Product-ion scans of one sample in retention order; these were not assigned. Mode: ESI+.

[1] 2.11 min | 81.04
54.0342   9999, 53.9977   5073

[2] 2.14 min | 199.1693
69.0700   9999, 111.1164   7533, 55.0547   1533, 53.0026   975, 158.1530   467,
121.8479   219, 186.8298   214, 71.0491   207

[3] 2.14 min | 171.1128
125.1077   9999, 171.1134   7944, 72.0445   2098, 57.0574   1128, 89.0708   1070,
84.0809   928, 108.0804   707, 55.0542   590, 112.0757   289

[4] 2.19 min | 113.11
95.0601   9999, 96.0638   5434, 70.0648   3706, 113.1068   1297, 96.0808   1232

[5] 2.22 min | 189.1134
107.0603   9999, 189.1127   7509, 66.0340   3942, 148.0867   3808, 62.9819   1787,
123.9648   481, 106.9039   377, 64.9273   294, 79.8964   291, 53.9063   251,
50.9968   246

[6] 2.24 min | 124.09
124.0864   9999, 83.0606   1738, 96.0442   542

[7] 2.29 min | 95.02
53.9977   9999, 54.0342   9438, 67.0294   300, 68.0496   230, 55.0418   206

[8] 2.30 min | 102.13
102.1279   9999, 61.0398   9013, 74.0963   1970, 58.0655   1857

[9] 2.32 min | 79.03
52.0185   9999, 63.9981   6640, 61.0107   894, 62.0183   588, 51.4636   492,
58.6251   488, 57.5125   487, 50.7038   479, 51.3454   462, 63.7405   447

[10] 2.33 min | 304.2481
111.1163   9999, 69.0700   7128, 199.1683   1345, 55.0547   1023, 53.0027   691,
71.0491   205

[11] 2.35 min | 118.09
58.0656   9999, 59.0730   3389, 56.0231   1585, 104.8570   1336, 61.9212   1045

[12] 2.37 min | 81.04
54.0342   9999, 53.9977   3967

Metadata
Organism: Homo sapiens
Mass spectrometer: Q Exactive
Material: urine
Extract: chloroform/methanol/water (1:3:1)
Method: pHILIC, Q Exactive, positive mode MS/MS
Smoking: NonSmoker
Clinical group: resistant hypertension patients
Title: Urine LC-MS/MS data used for Antihypertensive Drug Screening Validation Study
Repository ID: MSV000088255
